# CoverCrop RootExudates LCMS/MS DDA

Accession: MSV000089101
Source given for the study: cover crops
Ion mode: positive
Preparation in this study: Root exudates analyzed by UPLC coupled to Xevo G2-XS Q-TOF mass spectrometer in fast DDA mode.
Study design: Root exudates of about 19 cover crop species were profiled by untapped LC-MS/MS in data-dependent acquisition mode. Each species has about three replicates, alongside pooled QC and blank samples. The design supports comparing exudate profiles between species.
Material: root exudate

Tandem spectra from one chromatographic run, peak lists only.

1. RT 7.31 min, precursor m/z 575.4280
#m/z	rel_int
115.0989	55
120.0709	61
149.0267	50
207.0725	56
229.0513	77
265.1077	87
353.0994	63
394.1754	56
493.1905	51
512.2858	54
515.2247	100
553.3214	50
558.2592	50
558.2833	65

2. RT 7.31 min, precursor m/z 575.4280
#m/z	rel_int
175.1142	61
188.1053	58
205.0998	74
274.1862	64
303.2200	56
304.3338	100
333.1082	51
349.1655	71
390.3146	52
408.2049	52
501.8519	56
507.3572	70
547.2775	60
558.2864	65

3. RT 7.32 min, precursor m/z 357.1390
#m/z	rel_int
87.0672	22
127.1141	32
131.0860	31
152.1225	26
153.0937	25
165.0568	30
205.1765	100
220.9902	26
245.1023	23
252.1148	37
267.1792	22
276.1825	24
317.1834	31
325.1406	36

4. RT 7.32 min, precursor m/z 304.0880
#m/z	rel_int
153.0189	22
190.1549	4
222.0411	100

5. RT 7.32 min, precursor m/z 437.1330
#m/z	rel_int
121.0261	24
146.0779	23
153.0968	51
161.1200	24
166.1213	27
197.0437	100
198.0501	25
254.2106	73
255.2142	34
273.1391	25
331.2249	52
337.2292	30
393.2282	27
402.2289	45

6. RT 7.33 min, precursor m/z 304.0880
#m/z	rel_int
153.0191	18
190.1586	7
222.0388	100
223.0484	10

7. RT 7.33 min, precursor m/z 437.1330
#m/z	rel_int
122.0729	77
169.1630	59
197.0449	100
213.0145	70
217.1108	66
229.1682	93
236.9814	59
252.1769	62
317.1027	73
334.1774	91
391.2090	59
391.2393	97
393.2609	66
414.1978	82

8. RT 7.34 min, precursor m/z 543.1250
#m/z	rel_int
107.0885	17
195.0750	13
198.0478	13
265.1126	19
307.1808	13
321.1411	11
330.7614	24
401.2643	11
480.1766	12
501.4715	14
511.7867	14
525.4322	11
526.3868	12
543.1314	100

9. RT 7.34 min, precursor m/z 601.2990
#m/z	rel_int
114.0926	41
118.0635	43
213.1954	47
247.0560	70
247.0677	68
265.1153	48
435.1142	81
453.1229	100
461.7633	53
470.1472	49
541.1089	42
562.3071	49
569.1525	54
572.7941	44

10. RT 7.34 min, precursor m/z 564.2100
#m/z	rel_int
117.0921	13
149.0257	62
207.0636	85
207.0738	36
208.0655	10
225.0822	7
265.1062	100
265.1215	29
266.1118	22
291.1332	8
291.1480	6
323.1468	10
323.1620	12
339.1955	7

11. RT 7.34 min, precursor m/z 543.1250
#m/z	rel_int
117.0965	60
122.1106	58
213.0614	58
352.2450	85
355.0858	75
371.1646	73
401.2261	79
415.1494	60
419.1833	81
444.2128	100
450.8529	55
475.1864	58
498.3119	58
509.3988	55

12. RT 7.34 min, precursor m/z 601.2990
#m/z	rel_int
171.0693	43
247.0551	69
261.1228	43
268.2293	54
305.0999	95
319.1501	70
350.1744	57
435.1009	100
435.1329	53
453.1020	70
456.3908	47
543.3228	53
584.2664	47
592.8442	50

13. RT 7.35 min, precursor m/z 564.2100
#m/z	rel_int
133.0943	5
149.0226	45
150.0258	4
161.1024	5
183.1601	4
207.0651	86
209.0862	6
265.1076	100
266.1136	11
305.1794	5
323.1487	11
403.2876	4
477.2933	5

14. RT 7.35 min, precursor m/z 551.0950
#m/z	rel_int
149.0263	7
171.0047	11
179.0332	36
207.0664	40
208.0663	7
229.0474	100
230.0611	5
363.1128	5
435.1111	5

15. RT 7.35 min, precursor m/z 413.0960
#m/z	rel_int
149.0235	62
189.0553	39
207.0671	16
297.0411	100
298.0335	4
298.0472	19
355.0864	25

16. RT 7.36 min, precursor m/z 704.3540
#m/z	rel_int
233.1335	82
243.1190	36
259.1093	24
261.1180	100
261.1321	97
329.1844	53
341.3978	24
351.0696	27
376.1771	28
407.1943	27
434.2667	31
493.2487	31
562.3221	27
660.4045	23

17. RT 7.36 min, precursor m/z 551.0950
#m/z	rel_int
135.0418	5
149.0261	16
171.0066	7
179.0336	50
207.0659	26
208.0636	4
229.0480	100
230.0507	8
413.1137	4
413.1359	5
435.1052	13
511.1439	5
511.1591	4

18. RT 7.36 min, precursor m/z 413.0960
#m/z	rel_int
149.0235	72
189.0538	39
189.0639	10
207.0651	15
297.0386	100
298.0420	14
355.0837	30

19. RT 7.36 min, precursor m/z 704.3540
#m/z	rel_int
119.0904	16
233.1342	17
243.1161	24
261.1238	100
262.1256	15
317.1515	23
423.1580	15
546.2724	16
589.0533	15
589.3124	16
590.3270	15
629.3351	15
687.2606	18
687.4512	20

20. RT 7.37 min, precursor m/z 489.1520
#m/z	rel_int
149.0235	41
189.0556	50
207.0656	100
208.0674	7
247.0971	14
265.1075	94
266.1096	8
297.0381	22
297.0508	10
355.0823	64
356.0846	9
413.1263	16
471.1724	5

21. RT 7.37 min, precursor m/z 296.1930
#m/z	rel_int
58.0733	32
77.0462	33
79.0527	43
95.0538	27
107.0439	52
109.0990	52
110.0386	29
141.0739	29
146.0104	100
155.0402	43
160.0080	81
160.0207	74
187.1185	30
210.0601	27

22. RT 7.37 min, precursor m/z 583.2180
#m/z	rel_int
359.1594	4
395.2116	4
543.1466	100
556.8109	5

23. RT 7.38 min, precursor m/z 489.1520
#m/z	rel_int
149.0246	57
189.0555	32
190.0580	7
207.0656	100
208.0696	8
247.0971	9
265.1068	95
265.1180	32
266.1112	13
297.0421	24
355.0810	59
356.0838	7
413.1161	7
471.1635	12

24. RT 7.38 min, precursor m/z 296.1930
#m/z	rel_int
81.0806	8
95.0527	9
96.0457	10
118.0141	7
119.0853	9
123.0833	19
128.0874	9
139.0775	7
146.0093	19
160.0073	100
227.1183	9
250.2312	16
262.1152	9
266.1959	9

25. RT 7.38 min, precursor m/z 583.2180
#m/z	rel_int
265.1032	5
359.1641	5
441.1920	7
441.2104	7
543.1490	100

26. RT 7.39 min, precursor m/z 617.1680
#m/z	rel_int
207.0668	26
224.0792	12
243.1554	29
265.1012	37
265.1106	100
265.1264	22
403.0851	11
403.1014	45
421.1447	32
421.1675	25
453.1031	12
477.2636	13
526.8279	11
609.3333	14

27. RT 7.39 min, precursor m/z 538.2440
#m/z	rel_int
116.0369	6
149.0265	9
175.0493	7
189.0645	6
207.0592	10
207.0749	6
256.1470	7
261.0845	14
265.1088	100
266.1133	6
416.3170	6
481.9267	6
497.3046	6
538.2474	11

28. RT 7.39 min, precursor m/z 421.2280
#m/z	rel_int
102.0616	32
205.1944	37
207.0631	44
209.0823	73
214.1456	100
223.0638	58
232.0600	36
234.1151	45
248.1466	58
251.1269	35
277.1798	34
348.2977	42
363.1481	39
385.1764	36

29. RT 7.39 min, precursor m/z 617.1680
#m/z	rel_int
189.0556	18
247.1071	30
265.1097	100
265.1247	39
403.1029	99
404.1159	49
421.1439	41
517.2599	18
537.1356	39
537.1513	22
579.4659	18
589.3361	22
600.3673	17
606.9815	21

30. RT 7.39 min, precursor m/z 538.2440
#m/z	rel_int
119.0979	6
140.0794	4
207.0623	8
207.1326	8
217.0965	6
238.1521	5
247.0977	6
256.1547	6
265.1078	100
266.1198	21
271.2501	6
430.8614	5
454.1884	5
520.2501	7

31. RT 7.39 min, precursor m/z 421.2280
#m/z	rel_int
95.0860	48
135.0876	63
143.0747	44
149.0256	70
202.1416	100
212.1140	53
262.2731	70
318.9208	57
323.1558	56
355.1006	46
375.2323	56
385.2894	48
401.0115	51
403.9553	51

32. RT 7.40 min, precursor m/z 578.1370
#m/z	rel_int
89.0664	39
155.0720	49
215.0813	41
219.0955	45
225.0942	58
239.1078	85
265.1172	100
279.1343	84
310.1411	42
395.2207	39
427.0338	78
499.0665	51
511.1583	39
532.1089	45

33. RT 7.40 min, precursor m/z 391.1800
#m/z	rel_int
102.0610	45
114.0948	38
116.0685	38
136.0897	33
151.0591	32
213.0340	34
265.1038	45
265.1237	48
287.1185	35
331.1953	100
332.1952	72
333.1748	34
333.2035	40
383.3441	42

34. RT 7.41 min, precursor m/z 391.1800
#m/z	rel_int
97.0676	82
100.1161	87
107.0878	57
138.1313	55
170.1191	100
223.0447	63
233.1993	70
253.1106	72
276.2742	63
303.1256	64
319.1524	64
331.1852	93
333.1749	78
388.2761	58

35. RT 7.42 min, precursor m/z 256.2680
#m/z	rel_int
56.0602	25
71.0916	24
115.0654	43
144.1736	100
144.1855	46
145.1764	18
165.0770	20
167.0930	16
184.1209	53
185.1129	23
198.1000	18
198.1216	29
216.1130	18
227.0862	26

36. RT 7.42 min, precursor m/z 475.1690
#m/z	rel_int
89.0629	18
153.0595	14
207.0606	24
207.0697	31
231.1835	18
251.1173	19
265.1054	100
265.1172	37
266.1151	18
305.2548	17
345.2262	23
370.2432	24
430.3177	36
452.6725	14

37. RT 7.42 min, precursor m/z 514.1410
#m/z	rel_int
159.1230	44
191.0342	54
207.0634	90
207.0714	100
265.1087	53
266.1093	37
268.1167	62
367.1261	54
389.2090	46
411.0373	38
415.1708	42
455.2490	41
505.2525	36
506.2693	49

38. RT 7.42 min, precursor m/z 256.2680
#m/z	rel_int
57.0764	91
71.0878	77
116.0320	41
142.0804	40
144.1757	100
171.0851	43
184.1097	44
184.1181	67
185.1183	60
199.1307	37
199.1411	71
213.1499	49
213.1613	34
227.1654	74

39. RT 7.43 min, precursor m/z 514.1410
#m/z	rel_int
265.1122	77
268.1165	39
274.1946	68
297.0530	100
355.0788	37
355.1785	50
366.2874	40
424.3399	50
456.1250	55
468.2250	45
471.2132	56
486.2374	39
497.2353	57
497.2886	77

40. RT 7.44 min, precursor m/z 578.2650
#m/z	rel_int
175.0519	12
193.0596	14
193.0708	26
207.0744	43
225.0878	16
239.1031	20
265.1150	100
279.1277	26
279.1405	24
323.1649	12
432.3313	12
452.3014	14
480.2986	12
521.2960	17

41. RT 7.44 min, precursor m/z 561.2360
#m/z	rel_int
193.0728	31
207.0756	39
224.2373	75
224.2520	39
225.2428	42
265.1112	51
266.1206	28
279.1373	67
321.2639	27
381.3894	30
449.3733	38
475.6789	34
479.1844	47
532.2861	100

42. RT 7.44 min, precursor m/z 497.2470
#m/z	rel_int
123.0861	46
155.1419	40
177.1562	39
207.0748	74
230.0186	83
257.1852	57
263.1432	100
265.1119	45
279.1373	45
298.6963	49
326.2964	90
348.2072	39
479.2887	39
480.3008	48

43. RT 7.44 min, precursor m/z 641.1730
#m/z	rel_int
189.0692	30
223.1319	15
229.0492	38
229.0594	22
266.1088	14
435.1168	27
435.1355	49
493.1671	100
494.1775	27
507.1992	16
511.2422	25
559.0986	34
559.1214	19
586.8405	15

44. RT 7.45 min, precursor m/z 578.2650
#m/z	rel_int
175.0549	72
193.0661	57
221.0929	47
225.0861	81
253.1403	51
265.1021	69
265.1253	100
279.1219	64
279.1367	76
303.2219	52
336.1634	55
379.2004	51
470.8726	70
500.1283	48

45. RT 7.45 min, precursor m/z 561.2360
#m/z	rel_int
175.0547	28
193.0680	31
207.0758	30
221.0972	31
224.2383	100
265.1076	29
265.1197	56
279.1396	70
334.2258	28
381.3875	25
463.3940	43
481.1202	30
508.6580	27
561.2314	81

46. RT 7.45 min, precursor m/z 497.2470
#m/z	rel_int
99.0532	52
122.0260	40
171.1141	55
198.1492	47
207.0682	53
244.1704	44
261.1214	47
263.2365	38
363.1505	48
383.3668	100
411.3000	48
437.2452	43
457.2780	49
479.4097	62

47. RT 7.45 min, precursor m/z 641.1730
#m/z	rel_int
229.0486	40
255.1435	15
265.1179	25
274.1661	14
427.3319	13
435.1108	39
435.1281	47
469.3063	13
493.1660	100
494.1692	20
529.2733	22
542.3815	19
559.1138	30
596.2742	15

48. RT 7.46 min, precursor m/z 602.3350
#m/z	rel_int
125.1052	21
152.1118	18
170.1158	49
170.1236	37
207.0665	22
227.1299	85
265.1093	13
396.2347	16
396.2504	13
397.2228	31
414.2475	100
415.2272	24
415.2490	48
566.3400	30

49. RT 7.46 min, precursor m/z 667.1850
#m/z	rel_int
247.0611	13
265.1073	100
265.1255	38
269.1224	14
311.1587	13
328.1527	23
411.6600	17
417.2104	20
461.1464	18
551.2914	13
559.1947	22
605.3481	18
609.1781	21
650.3727	30

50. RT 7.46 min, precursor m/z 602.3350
#m/z	rel_int
152.1061	18
170.1189	100
171.1015	15
207.0664	21
227.1279	50
396.2354	20
397.2267	52
414.2452	67
414.2594	26
415.2365	18
415.2585	14
549.3075	16
567.3339	14
602.3396	16

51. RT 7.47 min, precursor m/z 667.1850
#m/z	rel_int
99.0465	13
147.1182	13
215.0910	30
265.1079	100
265.1277	49
317.1452	34
402.1425	26
413.1795	18
422.1347	14
453.1046	14
453.1303	17
490.2895	27
627.1018	14
627.2445	13

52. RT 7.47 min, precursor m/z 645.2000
#m/z	rel_int
149.0245	28
157.0499	37
187.1043	22
189.0606	33
207.0664	100
215.0955	33
265.1086	82
265.1242	29
266.1138	17
355.0751	30
413.1202	80
414.1254	27
471.1638	39
472.1795	17

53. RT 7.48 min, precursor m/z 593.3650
#m/z	rel_int
207.0574	72
215.0332	90
217.1295	55
237.0847	55
280.1464	100
302.6701	73
362.1845	68
369.3109	56
477.2468	79
487.3850	70
541.3346	58
575.3176	58
576.2980	92
576.3358	59

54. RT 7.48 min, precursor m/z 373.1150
#m/z	rel_int
85.0395	42
114.0888	61
119.0871	39
129.0744	39
159.1243	41
161.0991	44
185.1420	39
216.0723	39
221.1425	42
268.1569	39
273.1076	47
313.1805	44
333.1811	54
355.1979	100

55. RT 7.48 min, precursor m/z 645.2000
#m/z	rel_int
157.0574	37
207.0648	65
215.0911	32
247.1024	23
265.1155	69
266.1155	18
335.1115	24
335.1263	16
355.0890	26
413.1254	100
414.1265	17
453.1454	21
471.1607	49
471.1810	29

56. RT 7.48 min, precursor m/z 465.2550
#m/z	rel_int
100.1132	55
139.0852	53
207.0599	61
236.1563	59
257.1708	100
266.1088	57
299.1579	55
309.2843	67
369.1479	56
384.2342	51
403.2879	86
407.1957	53
447.3251	53
461.7549	56

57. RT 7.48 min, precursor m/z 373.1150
#m/z	rel_int
148.1245	63
149.1005	51
158.1016	94
164.0730	62
200.0838	60
210.0270	52
214.0832	100
219.0994	56
231.1638	49
239.1651	78
313.1419	48
315.2128	47
332.1886	60
356.2556	49

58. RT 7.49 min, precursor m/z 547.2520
#m/z	rel_int
99.0901	72
207.0654	97
207.1094	54
246.1251	53
293.0743	66
297.1231	54
307.1488	49
319.0874	58
355.2397	58
366.7307	48
372.2611	100
401.2335	55
529.3642	49
530.3436	73

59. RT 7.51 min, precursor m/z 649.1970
#m/z	rel_int
91.0612	13
146.0583	13
177.1191	30
207.0630	26
219.1159	23
247.1097	100
269.1022	21
270.1128	18
283.1287	19
410.1732	17
428.1826	23
435.1195	38
435.1372	45
588.3292	27

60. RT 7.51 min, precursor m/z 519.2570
#m/z	rel_int
126.0502	45
145.0852	100
149.0261	62
150.0247	38
247.0916	43
286.1584	37
304.0715	46
336.2912	38
365.1786	54
379.2166	60
455.3186	56
475.2727	56
484.3074	42
502.2164	41
